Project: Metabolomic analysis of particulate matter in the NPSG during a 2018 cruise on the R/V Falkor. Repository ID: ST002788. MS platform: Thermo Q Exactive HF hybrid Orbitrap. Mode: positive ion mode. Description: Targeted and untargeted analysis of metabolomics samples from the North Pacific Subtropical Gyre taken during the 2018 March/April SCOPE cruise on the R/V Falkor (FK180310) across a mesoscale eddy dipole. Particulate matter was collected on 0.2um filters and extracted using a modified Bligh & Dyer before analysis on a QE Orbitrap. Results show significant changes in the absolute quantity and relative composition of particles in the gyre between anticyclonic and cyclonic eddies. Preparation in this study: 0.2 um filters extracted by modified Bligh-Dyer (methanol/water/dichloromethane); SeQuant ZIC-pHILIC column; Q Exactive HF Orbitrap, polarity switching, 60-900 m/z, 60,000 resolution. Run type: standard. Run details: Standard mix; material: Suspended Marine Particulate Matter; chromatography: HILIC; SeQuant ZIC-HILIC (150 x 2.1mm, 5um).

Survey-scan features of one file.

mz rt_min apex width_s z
125.020 9.29 4.6e4 4 -
200.007 9.30 2.0e5 43 -
95.546 9.30 5.4e4 10 -
331.139 9.30 5.1e4 7 -
195.076 9.32 1.6e5 14 -
97.029 9.32 6.2e4 15 -
276.181 9.32 4.6e4 21 -
100.981 9.32 4.2e4 12 -
174.994 9.33 1.7e5 38 -
75.100 9.33 1.7e5 12 -
660.064 9.33 1.4e5 14 -
127.075 9.33 9.3e4 5 -
716.024 9.33 8.4e4 29 -
219.960 9.33 6.7e4 43 -
603.066 9.33 6.0e4 14 -
345.003 9.33 4.0e4 7 -
293.922 9.35 1.2e5 41 -
662.060 9.35 1.0e5 17 -
115.123 9.35 7.8e4 19 -
95.049 9.35 5.5e4 8 -
337.051 9.35 4.6e4 11 -
199.014 9.35 4.5e4 15 -
418.553 9.35 4.4e4 5 -
122.081 9.35 4.3e4 6 -
163.133 9.35 4.2e4 7 -
166.957 9.36 3.4e5 33 1
552.060 9.36 3.3e5 16 -
85.029 9.36 3.2e5 15 -
404.570 9.36 2.0e5 13 2
252.904 9.36 1.6e5 45 -
156.032 9.36 1.1e5 20 -
103.051 9.36 1.1e5 25 -
718.021 9.36 8.7e4 31 -
263.932 9.36 7.6e4 37 -
232.044 9.36 6.9e4 25 -
874.072 9.36 6.4e4 14 -
103.039 9.36 6.2e4 11 -
656.069 9.36 6.1e4 12 -
230.047 9.36 5.8e4 19 -
376.233 9.36 3.9e4 9 -
